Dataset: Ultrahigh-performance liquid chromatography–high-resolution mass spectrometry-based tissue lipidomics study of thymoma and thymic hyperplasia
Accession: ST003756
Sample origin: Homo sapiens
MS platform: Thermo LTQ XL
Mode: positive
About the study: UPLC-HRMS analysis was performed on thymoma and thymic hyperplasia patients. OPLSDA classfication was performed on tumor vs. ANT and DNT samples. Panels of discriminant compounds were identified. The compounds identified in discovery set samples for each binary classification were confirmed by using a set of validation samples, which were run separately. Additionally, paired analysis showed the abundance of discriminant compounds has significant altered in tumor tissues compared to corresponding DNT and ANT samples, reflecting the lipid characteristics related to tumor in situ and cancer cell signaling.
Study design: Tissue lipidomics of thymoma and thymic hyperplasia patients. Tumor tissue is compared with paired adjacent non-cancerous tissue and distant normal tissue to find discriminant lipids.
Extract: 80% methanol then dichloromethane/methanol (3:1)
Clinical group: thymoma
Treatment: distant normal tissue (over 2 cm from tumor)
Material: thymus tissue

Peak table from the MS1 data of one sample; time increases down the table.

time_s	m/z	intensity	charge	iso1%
380	384.334	1.5e4	-	-
380	783.485	6.3e3	-	-
380	383.335	4.6e3	-	-
381	790.536	4.3e4	1	46
381	722.511	2.7e4	1	33
381	195.645	1.4e4	-	-
381	898.536	1.2e4	1	57
381	200.075	1.1e4	-	-
381	410.762	1.0e4	2	61
381	384.324	6.9e3	-	-
381	195.896	6.9e3	-	-
381	801.542	5.7e3	2	84
381	966.410	5.3e3	-	-
381	791.556	5.3e3	-	-
381	870.542	5.0e3	-	-
381	783.700	5.0e3	-	-
381	782.890	4.9e3	-	-
381	851.549	4.7e3	-	-
381	473.394	4.4e3	-	-
381	198.125	4.2e3	-	-
381	237.112	4.2e3	-	-
381	782.312	4.2e3	2	133
381	762.547	4.0e3	-	-
382	804.550	4.0e4	1	53
382	384.337	1.6e4	-	-
382	866.521	8.4e3	1	42
382	429.521	7.1e3	-	-
382	782.257	5.1e3	2	132
382	385.361	4.4e3	-	-
382	618.509	4.3e3	-	-
382	809.544	4.3e3	-	-
382	966.523	4.2e3	-	-
382	904.589	3.8e3	-	-
383	782.641	2.2e4	1	51
383	732.533	8.0e3	-	-
383	928.589	6.1e3	1	60
383	808.643	5.9e3	-	-
383	818.603	5.5e3	-	-
383	384.371	5.5e3	-	-
383	661.527	4.5e3	-	-
383	241.607	4.2e3	-	-
384	782.520	2.1e4	-	-
384	768.591	7.4e3	-	-
384	200.080	6.2e3	-	-
384	808.658	5.9e3	1	55
384	938.530	5.2e3	-	-
384	755.050	4.6e3	-	-
384	1165.906	4.2e3	-	-
384	820.584	3.8e3	-	-
385	782.616	3.1e4	1	54
385	808.546	1.2e4	1	46
385	782.469	6.9e3	-	-
385	808.535	6.0e3	-	-
385	704.548	4.7e3	-	-
386	783.555	2.1e4	-	-
386	338.333	7.7e3	-	-
386	742.574	6.9e3	1	52
386	312.017	4.2e3	-	-
387	830.564	9.2e3	1	63
387	580.492	4.7e3	-	-
387	202.149	4.5e3	-	-
387	151.061	4.3e3	-	-
387	423.769	3.8e3	-	-
388	809.616	1.1e4	-	-
388	429.529	5.8e3	-	-
388	703.637	5.7e3	-	-
388	509.503	5.2e3	-	-
388	884.616	4.4e3	-	-
389	151.035	9.9e3	-	-
390	540.537	4.4e3	-	-
390	703.671	4.0e3	-	-
391	790.573	4.6e4	1	44
391	703.537	8.2e3	-	-
391	429.386	4.2e3	-	-
392	458.439	5.0e3	-	-
392	209.154	3.9e3	-	-
393	429.394	1.1e4	1	24
393	104.107	1.1e4	-	-
393	429.419	9.8e3	-	-
393	171.067	4.5e3	-	-
394	443.420	6.0e3	-	-
395	758.951	5.1e3	-	-
395	385.361	4.8e3	-	-
396	759.613	2.9e4	-	-
396	724.528	2.2e4	-	-
396	784.600	1.4e4	-	-
396	109.076	4.7e3	-	-
397	759.655	1.5e4	-	-
397	758.433	1.1e4	2	75
397	759.663	9.4e3	-	-
397	758.882	7.6e3	2	69
397	759.398	5.5e3	-	-
397	100.112	4.6e3	-	-
397	339.335	4.3e3	-	-
397	743.554	4.1e3	-	-
397	178.159	4.1e3	-	-
397	338.316	3.8e3	-	-
398	758.672	3.4e4	1	52
398	758.320	1.1e4	2	94
398	758.333	1.0e4	2	89
398	758.221	8.3e3	-	-
398	758.270	7.0e3	2	138
398	759.876	4.9e3	-	-
398	796.523	2.5e4	1	30
398	198.204	2.2e4	-	-
398	874.536	2.1e4	1	45
398	837.545	2.1e4	-	-
398	698.512	2.0e4	1	43
398	842.519	1.9e4	1	39
398	769.558	1.6e4	2	62
398	774.541	1.2e4	1	62
398	429.536	1.0e4	-	-
398	189.770	1.0e4	-	-
398	1141.907	9.9e3	-	-
398	273.494	9.5e3	-	-
398	758.975	9.3e3	2	137
398	800.297	9.3e3	-	-
398	338.328	8.9e3	-	-
398	846.542	8.8e3	1	64
398	725.531	8.5e3	-	-
398	758.175	7.2e3	-	-
398	758.211	6.6e3	-	-
398	758.164	6.6e3	-	-
398	759.776	6.5e3	-	-
398	618.530	6.4e3	-	-
398	789.544	5.6e3	-	-
398	764.675	5.6e3	-	-
398	241.615	5.1e3	-	-
398	759.189	5.1e3	-	-
398	752.543	5.1e3	-	-
398	315.579	4.3e3	-	-
398	759.070	4.2e3	3	149
398	1143.916	4.0e3	-	-
399	759.623	2.8e4	1	23
399	189.645	2.6e4	2	14
399	761.595	1.7e4	-	-
399	189.896	1.2e4	-	-
399	758.823	8.8e3	2	80
399	758.305	8.3e3	2	149
399	218.139	7.8e3	-	-
399	758.200	6.3e3	-	-
399	812.543	6.2e3	-	-
399	794.052	5.8e3	-	-
399	757.570	5.6e3	2	72
399	758.959	5.3e3	3	128
399	168.123	5.3e3	-	-
399	198.123	5.1e3	-	-
399	758.245	5.0e3	-	-
399	710.513	4.0e3	-	-
400	782.608	1.7e4	-	-
400	777.541	1.6e4	2	109
400	758.801	1.3e4	2	53
400	942.523	1.2e4	1	45
400	758.343	1.0e4	3	213
400	758.929	7.1e3	2	93
400	761.003	6.5e3	-	-
400	283.019	6.4e3	-	-
400	759.030	6.2e3	-	-
400	758.896	6.0e3	3	99
400	758.916	5.6e3	3	83
400	758.995	5.5e3	-	-
400	759.311	5.4e3	-	-
400	758.121	5.2e3	-	-
400	682.560	4.6e3	-	-
400	759.844	4.0e3	-	-
400	758.089	3.9e3	-	-
401	758.664	3.1e4	-	-
401	758.485	2.9e4	1	60
401	759.628	2.2e4	-	-
401	758.689	2.2e4	1	44
401	758.451	2.0e4	1	50
401	758.386	1.1e4	3	123
401	759.687	1.0e4	-	-
401	758.284	7.1e3	2	113
401	826.544	7.1e3	1	75
401	966.452	6.7e3	-	-
401	200.081	6.5e3	-	-
401	1142.912	6.3e3	-	-
401	816.587	6.0e3	-	-
401	172.064	5.2e3	-	-
401	758.135	4.1e3	-	-
401	198.285	3.9e3	-	-
402	758.527	5.8e4	1	42
402	758.465	2.7e4	1	55
402	398.762	1.6e4	2	69
402	758.708	1.6e4	1	43
402	758.397	1.5e4	3	91
402	200.077	1.4e4	-	-
402	758.407	1.4e4	3	115
402	914.528	1.1e4	1	84
402	759.449	1.0e4	-	-
402	758.987	7.8e3	-	-
402	758.887	7.4e3	-	-
402	759.429	5.3e3	3	101
402	759.174	4.7e3	-	-
402	123.091	4.1e3	-	-
403	809.608	1.1e4	-	-
403	820.582	7.5e3	-	-
403	338.320	6.6e3	-	-
403	759.704	5.8e3	-	-
